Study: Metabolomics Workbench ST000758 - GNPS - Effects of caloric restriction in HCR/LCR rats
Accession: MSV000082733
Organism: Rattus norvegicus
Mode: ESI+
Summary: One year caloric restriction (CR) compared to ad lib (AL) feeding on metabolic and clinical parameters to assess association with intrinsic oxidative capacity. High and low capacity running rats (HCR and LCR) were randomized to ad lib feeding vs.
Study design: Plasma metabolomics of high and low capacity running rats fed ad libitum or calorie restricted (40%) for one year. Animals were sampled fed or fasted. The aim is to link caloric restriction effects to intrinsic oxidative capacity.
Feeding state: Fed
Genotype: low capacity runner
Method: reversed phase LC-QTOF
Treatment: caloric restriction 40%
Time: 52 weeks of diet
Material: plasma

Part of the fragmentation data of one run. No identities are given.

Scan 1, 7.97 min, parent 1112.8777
301.2158 4
319.2253 4
367.3383 4
369.3508 100
537.4288 6
587.4805 3
669.5577 23
687.5659 21
722.6008 78
1112.8727 13

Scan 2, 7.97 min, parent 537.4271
147.0636 8
150.0472 16
151.0820 24
222.0866 20
282.0539 17
282.0688 22
369.3511 100
369.3612 38
504.1135 44
520.1449 75

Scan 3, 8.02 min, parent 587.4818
313.2797 5
314.2764 14
341.3010 3
369.3520 38
370.3535 18
552.5047 100
587.4782 49

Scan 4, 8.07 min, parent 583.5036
109.0982 4
119.0969 4
147.1197 4
189.1614 3
219.1769 7
257.2243 18
271.2475 4
300.2979 16
369.3513 100
370.3541 14
370.3697 18
523.4495 11
566.5411 40
566.5919 4

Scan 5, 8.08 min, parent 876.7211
184.0741 3
219.1755 1
277.2171 3
489.3511 2
489.3627 1
547.4660 14
561.4496 10
587.4627 5
613.4818 14
717.5676 14
727.5916 2
789.5965 1
789.6264 2
823.6757 7
841.6949 29
859.6912 2
859.7272 1
876.7222 100

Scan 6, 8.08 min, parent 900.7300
277.2146 2
523.4623 2
571.4705 3
573.4922 3
589.4825 11
599.5019 2
603.4828 2
609.4499 3
627.4601 7
743.5795 2
813.6820 3
847.6646 2
847.6938 2
865.6855 16
882.7130 2
882.7409 2
883.6952 26
900.7264 100

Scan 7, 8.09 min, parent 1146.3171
281.0499 2
299.0625 2
355.0695 13
369.3425 1
370.3553 1
371.1020 10
429.0900 8
445.1218 8
503.1037 4
519.1370 1
519.1616 1
577.1107 1
794.1347 1
1086.6708 1
1095.2903 1
1111.2478 3
1111.3052 8
1146.3156 100

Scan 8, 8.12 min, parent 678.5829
88.1130 14
293.1689 3
369.3506 17
370.3526 3
379.2781 1
381.3107 2
383.3276 3
384.3326 5
384.3481 2
396.3421 1
576.4884 2
601.5146 2
618.1751 4
660.6319 2
661.4462 2
661.5107 3
661.5486 2
678.5762 100

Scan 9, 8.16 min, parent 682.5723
135.1151 3
161.1297 5
243.1741 4
261.1835 7
279.1963 5
369.3490 100
553.3391 3
609.4051 4
618.6165 4
647.5347 17
665.4602 13
682.5696 37

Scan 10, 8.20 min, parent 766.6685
317.2106 8
335.2232 11
369.3491 26
397.3798 100
466.3527 5
467.3283 9
467.3485 5
467.3773 5
469.3690 7
475.3737 8
492.3777 10
493.3484 11
493.3799 11
577.5129 52
579.5385 5
605.5302 6
731.6012 25
749.6163 9

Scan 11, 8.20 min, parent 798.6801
149.0235 3
264.2684 20
391.2823 12
465.3535 4
600.6035 11
618.6159 41
636.6259 7
780.6660 100
798.6724 69

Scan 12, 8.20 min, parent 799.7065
149.0206 5
184.0736 8
264.2695 16
265.2699 12
391.2811 14
392.2837 17
439.3375 6
466.3636 3
578.5302 3
601.6072 12
603.6168 5
618.6176 11
619.6177 36
636.6151 4
637.6270 6
764.6330 7
780.6414 7
781.6754 100

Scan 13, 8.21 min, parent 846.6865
184.0725 3
547.3950 19
547.4245 2
548.4971 2
549.4189 4
555.4088 2
577.5168 6
603.5273 5
759.5813 3
786.5834 2
788.6189 5
788.6538 4
811.6805 4
820.6371 2
829.5275 2
829.6552 6
829.6892 2
846.6742 100

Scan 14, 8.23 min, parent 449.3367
59.0633 89
414.2986 4
428.3417 13
449.3390 100

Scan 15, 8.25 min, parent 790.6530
88.1130 1
184.0730 3
491.3722 22
493.3876 21
517.3865 6
519.4034 1
545.4213 1
575.5067 4
601.5203 14
603.5268 2
755.6211 2
773.6257 7
790.6478 100

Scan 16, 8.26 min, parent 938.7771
149.0228 16
167.0346 7
279.1554 10
391.2819 100
419.3477 25
475.4125 38
548.5023 65
575.5039 10
577.5209 8
601.5114 5
603.4544 4
647.4478 5
665.4422 5
880.6701 10
885.7004 6
903.7031 16
921.6544 6
921.7571 5

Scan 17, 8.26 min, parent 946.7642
575.4983 2
577.5186 9
578.5241 2
601.5197 4
603.5372 6
609.4417 2
627.4564 2
629.4704 5
637.4916 2
645.4742 3
646.4622 1
647.4967 3
655.4891 4
893.7175 10
910.7484 1
911.7342 22
929.7315 7
946.7665 100

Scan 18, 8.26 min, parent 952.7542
307.2061 1
573.4894 2
575.5023 19
589.4867 1
600.5051 1
601.5164 2
613.4817 1
615.5008 3
619.4662 1
635.4611 2
637.4827 3
661.4783 3
793.5967 2
819.6462 1
899.7111 16
917.7186 18
935.7373 3
952.7492 100

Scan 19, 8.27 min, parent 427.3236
118.9211 2
162.9478 12
180.9590 1
222.0195 1
240.0357 1
264.2687 13
295.2058 2
388.7882 3
418.3176 17
418.3366 6
427.3281 100

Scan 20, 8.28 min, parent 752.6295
135.1180 1
243.2116 2
317.2167 2
369.3534 13
383.3659 36
397.3805 3
398.3874 7
399.3921 4
453.3547 14
479.3718 17
493.3846 2
577.5184 9
591.5216 2
699.5870 2
699.6171 2
717.5881 4
735.5782 3
752.6282 100

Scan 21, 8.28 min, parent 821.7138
184.0753 1
638.6408 4
762.5740 1
762.6319 20
763.6061 1
763.6220 1
786.6577 1
821.7026 100

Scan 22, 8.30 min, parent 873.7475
184.0731 16
815.6983 100

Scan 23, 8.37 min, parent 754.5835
147.1168 4
161.1330 5
243.2113 3
333.1908 3
351.2006 8
367.3365 4
369.3519 100
401.3233 7
701.5294 5
719.5410 62
737.5554 9
754.5838 87

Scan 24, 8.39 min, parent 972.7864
575.5051 2
577.5157 11
578.5072 2
579.5216 3
603.5292 5
637.4772 2
655.4833 3
663.4980 2
673.5041 2
681.4958 2
699.5205 1
901.7328 2
912.6671 2
919.7265 8
936.7360 2
937.7456 13
955.7396 4
972.7829 100

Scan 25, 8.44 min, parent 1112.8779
319.2257 5
369.3503 100
370.3551 3
391.2839 4
535.4501 7
537.4280 21
669.5574 5
686.5519 5
687.5676 29
722.6034 38
1112.8777 34

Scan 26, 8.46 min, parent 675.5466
283.2626 38
284.2718 40
307.1943 10
311.2907 15
312.3050 15
369.3286 11
369.3547 100
370.3576 5
615.1689 14
616.1776 28

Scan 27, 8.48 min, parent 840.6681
184.0728 7
333.1649 5
351.1820 6
370.3485 5
543.4017 9
567.4008 22
575.4982 37
657.6080 5
780.5479 26
781.6039 12
792.6072 4
804.5522 4
805.6295 4
805.6696 13
822.7103 5
823.6428 61
829.7112 12
840.6785 100

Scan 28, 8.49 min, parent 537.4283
81.0732 5
161.1308 4
175.1460 3
233.2316 3
243.2086 6
257.2308 4
282.0535 5
369.3508 100
417.1676 4

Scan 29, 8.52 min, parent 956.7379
577.5159 45
578.5225 24
579.5291 27
603.5305 8
621.4863 9
638.4790 7
639.4983 12
641.5091 12
647.4990 10
664.5080 9
665.5038 14
797.6188 9
811.6785 8
903.7334 100
921.6653 12
921.7426 86
939.7059 8
939.7526 11

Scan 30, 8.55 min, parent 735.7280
88.1128 26
184.0686 3
233.2283 3
264.2689 4
297.2625 3
349.1958 2
369.3486 24
370.3526 26
381.3375 2
381.3556 5
382.3548 11
612.5834 2
630.6217 12
648.6282 12
700.5440 2
700.5704 6
718.5803 3
735.7330 100

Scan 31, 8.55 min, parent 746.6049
147.1167 4
161.1334 4
325.2164 4
343.2251 8
369.3511 100
711.5654 11
746.6016 96

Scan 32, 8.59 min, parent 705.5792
161.1330 2
301.2164 3
319.2258 5
336.2235 2
337.2383 11
369.3510 66
370.3536 11
687.5717 2
688.5731 6
705.5712 100

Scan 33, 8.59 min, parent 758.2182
147.0667 1
149.0445 1
184.0729 3
207.0325 1
221.0845 3
266.9989 1
281.0510 15
295.1034 1
299.0620 3
326.9631 1
341.0172 6
355.0685 6
359.0267 1
369.3497 1
415.0361 6
429.0866 9
503.1064 14
758.2188 100

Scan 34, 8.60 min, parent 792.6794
88.1134 15
369.3496 1
491.3704 7
493.3858 19
495.4011 5
519.4040 4
577.5218 1
603.5320 11
775.6407 3
792.6770 100

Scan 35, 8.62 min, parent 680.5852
277.2088 6
295.2283 7
369.3503 53
383.3191 7
439.2071 5
495.2627 28
551.3270 21
575.5069 7
607.3879 35
662.6675 5
663.4512 100
663.5659 10
663.5922 8
680.5923 84

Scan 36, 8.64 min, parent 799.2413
59.0636 9
149.0232 8
150.0250 1
167.0330 3
184.0734 3
261.1480 1
279.1584 3
369.3551 2
370.3586 2
391.2845 26
392.2885 21
408.3212 2
409.3067 2
437.3220 1
571.4623 2
764.6713 2
781.6360 1
799.2430 100

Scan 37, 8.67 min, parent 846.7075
184.0731 5
369.3473 2
369.3702 2
547.4200 3
549.4445 2
573.4366 2
574.4759 2
575.5122 3
577.5153 4
578.5182 3
590.4881 4
759.5684 10
786.6434 3
788.6171 2
811.6804 26
811.7161 2
829.6748 21
846.7009 100

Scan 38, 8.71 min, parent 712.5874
147.1177 3
161.1341 6
175.1455 3
243.2078 3
277.2145 3
287.2718 4
295.2289 12
344.2487 4
367.3412 3
369.3511 100
383.3672 86
645.5551 7
663.5724 6
677.5791 66

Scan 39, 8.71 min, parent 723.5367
147.1163 3
161.1323 4
301.2151 4
319.2259 5
320.2293 3
369.3513 78
370.3548 100
670.5614 6
688.5695 12
706.5840 6
723.5302 4

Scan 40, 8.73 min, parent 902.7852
293.2111 22
575.5016 71
603.4582 18
605.4763 86
629.4759 100
631.4911 17
867.7024 13
885.7131 32

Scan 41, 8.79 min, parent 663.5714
161.1335 2
215.1770 2
262.2520 3
263.2578 4
277.2181 3
295.2313 3
367.3340 3
369.3508 35
477.4399 2
491.4567 4
549.4588 5
551.3234 2
563.4754 3
607.3821 2
627.6284 2
645.5568 19
645.6333 19
663.5659 100

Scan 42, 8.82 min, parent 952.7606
461.3242 1
501.3543 1
575.5012 26
577.5156 2
599.4973 1
601.5177 7
605.4716 2
625.5157 2
631.4849 1
637.4838 3
653.4751 4
655.4872 2
661.4791 3
679.4888 3
899.7049 3
917.7171 12
935.7285 7
952.7541 100

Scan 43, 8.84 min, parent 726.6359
257.2262 3
277.2144 5
295.2267 9
357.2027 8
358.2068 6
369.3513 20
370.3503 8
371.3583 5
397.3821 100
677.5492 5
691.5965 18
709.6025 4
726.6342 87

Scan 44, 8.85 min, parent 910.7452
547.4705 2
573.4871 11
575.5021 27
593.4583 4
595.4676 5
597.4861 3
599.5026 3
601.5172 7
613.4786 5
615.4956 3
619.4694 3
857.6952 3
875.7111 65
892.7336 3
893.7155 13
910.7393 100

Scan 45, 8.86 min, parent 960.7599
309.2181 3
337.2720 4
369.3516 3
597.4850 3
599.4988 82
601.5095 3
603.5298 3
614.4733 3
615.4825 4
621.4833 5
623.5008 28
625.5143 13
645.4834 7
663.4847 4
873.7127 6
925.7237 100
943.7233 10
957.6771 3

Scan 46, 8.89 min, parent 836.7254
261.2197 5
369.3534 9
493.3889 2
521.4548 5
523.4714 13
537.4196 2
545.4543 16
547.4714 7
549.4825 5
573.4856 16
575.4987 4
577.5173 3
591.4986 2
605.5494 3
783.6868 6
801.6942 55
819.7027 5
836.7185 100

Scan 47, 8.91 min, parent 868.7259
277.2151 4
339.2898 3
369.3521 3
569.4181 15
573.4871 9
574.4908 13
575.5010 7
577.5156 61
587.4650 7
588.4720 9
595.4322 26
595.4789 3
603.5272 5
613.4897 3
614.4863 13
833.6617 5
851.6882 100

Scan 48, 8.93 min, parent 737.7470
59.0633 1
88.1134 33
161.1348 1
264.2697 5
282.2809 1
320.2339 1
369.3528 2
370.3573 2
383.3667 18
384.3695 23
614.6201 2
632.6322 19
650.6428 9
684.5844 1
702.5816 4
720.5990 2
737.7462 100

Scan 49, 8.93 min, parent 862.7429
261.2216 7
545.4529 13
547.4716 5
549.4868 16
571.4714 9
573.4844 9
599.4983 13
809.6985 5
827.7100 100
862.7394 54

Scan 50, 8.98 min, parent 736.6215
88.1122 4
301.2141 4
369.3516 14
383.3654 100
683.5822 6
687.5599 4
701.5789 10
709.5542 4
719.5171 5
719.5897 7
736.6248 74

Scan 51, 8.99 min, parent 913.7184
575.4991 3
576.5028 6
596.4739 5
598.4891 4
600.5038 3
601.5136 4
602.5143 5
615.4879 4
616.4902 4
622.4875 4
811.4001 4
878.7275 100
896.7277 13

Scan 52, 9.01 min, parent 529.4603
57.0724 1
139.1207 1
161.0944 9
203.1065 5
213.1603 1
217.1651 4
219.1729 10
221.1158 2
231.1722 1
235.1682 12
241.1562 1
259.1682 8
417.3462 2
473.3950 6
487.4448 14
487.4697 2
512.3875 1
529.4578 100

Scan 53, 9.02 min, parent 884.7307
219.1742 3
277.2157 7
523.4703 3
573.4849 19
575.5006 26
585.4474 6
587.4638 24
589.4816 19
611.4654 29
613.4791 14
849.6927 8
867.7046 100
884.7277 78

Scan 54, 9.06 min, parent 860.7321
277.2173 4
523.4714 5
547.4693 8
549.4858 15
561.4517 18
563.4649 25
573.4907 3
575.4991 11
577.5183 2
587.4641 24
589.4835 14
615.4948 23
825.6915 15
843.7013 74
860.7272 100

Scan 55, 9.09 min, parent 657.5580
147.1175 6
229.1910 5
247.2332 4
259.2396 3
369.3503 100
370.3528 66
383.3278 5
440.3837 5
592.3701 6
622.5721 34
640.5880 6
657.5668 60

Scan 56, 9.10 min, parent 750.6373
88.1138 29
147.1171 3
161.1321 3
301.2126 4
369.3518 21
397.3823 100
701.5475 5
709.3815 31
715.5966 7

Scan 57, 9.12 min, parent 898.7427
184.0719 3
277.2157 3
537.4821 4
563.5004 6
577.5117 3
587.4989 9
599.4657 3
601.4798 10
603.5264 2
613.4787 11
615.4952 2
811.6003 3
863.7062 17
881.7245 64
893.7111 4
898.7302 100

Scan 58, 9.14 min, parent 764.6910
88.1141 27
100.1140 8
102.1280 60
184.0692 16
257.2293 5
301.2172 11
367.3391 6
369.3518 100
579.5262 28
579.5621 16
616.1838 7
617.1674 11
635.4039 6
647.6184 10
659.6784 13
669.5605 6
687.5789 12
747.6055 6

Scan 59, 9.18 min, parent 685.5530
161.1323 5
229.1948 3
299.1981 5
317.2105 41
367.3353 4
369.3490 100
370.3516 21
371.3592 23
372.3602 7
384.3174 4
411.3471 7
412.3506 7
440.3785 5
468.4121 7
524.4721 3
552.5043 8
650.5812 15
685.5499 85

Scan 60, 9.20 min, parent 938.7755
575.5007 19
576.5045 7
577.5113 12
601.5173 30
603.5311 12
621.4833 6
623.5006 10
647.5013 10
903.7386 100
921.7422 6
938.7750 69

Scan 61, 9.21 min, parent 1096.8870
303.2319 9
367.3358 10
369.3517 100
391.2842 10
671.5739 55
688.6005 3
706.6096 34
1096.8843 24

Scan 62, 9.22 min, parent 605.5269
135.1218 2
147.1199 2
161.1327 3
175.1474 2
219.1726 1
237.1847 6
243.2093 2
265.1915 2
303.2333 3
317.2457 3
367.3398 2
369.3493 41
397.3062 2
399.3287 2
477.3593 4
541.4581 2
587.4431 3
605.5283 100

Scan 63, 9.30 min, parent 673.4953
135.1161 4
147.1172 4
161.1305 4
303.2304 9
304.2345 8
305.2392 3
367.3391 4
368.3387 6
369.3494 53
370.3540 100
371.3571 64
638.6107 14

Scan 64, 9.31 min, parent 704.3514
301.2165 6
319.2255 37
369.3495 100
687.5660 47

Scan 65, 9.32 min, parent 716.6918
59.0627 26
161.1320 1
297.2603 2
319.2187 1
369.3555 2
370.3578 1
371.3627 1
381.3513 4
383.3649 5
601.5128 1
699.5659 7
699.6125 1
699.6746 2
716.6863 100

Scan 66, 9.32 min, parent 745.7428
59.0629 8
88.1133 89
383.3663 10
384.3679 10
687.5491 3
687.5817 4
745.7377 100

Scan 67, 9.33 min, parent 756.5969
88.1127 2
184.0733 1
337.2381 12
355.2505 5
369.3471 2
370.3559 1
373.2577 1
397.2875 1
416.3076 1
696.5838 30
714.5924 1
756.6036 100

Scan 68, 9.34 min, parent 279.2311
67.0552 4
81.0723 5
98.9765 100
116.9862 7
149.0237 33
158.9966 54
159.0332 40
177.0058 12
177.0429 11
201.0454 23
219.0190 6
219.0554 16
219.0920 10
237.0650 5
243.2148 3
279.2316 24

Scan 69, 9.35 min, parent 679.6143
264.2673 20
265.2711 13
282.2803 4
283.2803 4
369.3499 9
370.3578 5
384.3665 3
631.6688 3
643.6581 13
644.6367 24
661.6649 100
662.5598 5
679.6116 43

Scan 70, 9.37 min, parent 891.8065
261.2209 5
573.4854 7
574.4884 13
577.5161 11
578.5201 20
599.5014 8
600.5046 17
838.7311 11
856.7433 100
874.7432 4

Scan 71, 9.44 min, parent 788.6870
102.1288 21
184.0732 2
489.3891 3
491.4068 12
493.4259 2
545.4558 1
573.4878 1
575.5035 1
599.5015 6
601.5187 3
771.6450 4
786.0983 1
786.1501 1
788.6820 100

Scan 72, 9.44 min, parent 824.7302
264.2678 21
369.3486 11
502.4951 17
520.5069 25
551.4945 4
764.5210 4
764.5571 10
782.5524 5
806.7332 100
824.7394 51

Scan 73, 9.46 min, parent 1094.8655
301.2152 4
319.2262 36
369.3501 69
687.5653 100
704.5927 16
1094.8696 38

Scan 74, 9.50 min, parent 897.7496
179.1429 1
277.2150 5
603.5309 18
613.4808 4
615.4953 29
617.5095 3
641.5091 1
897.7478 100
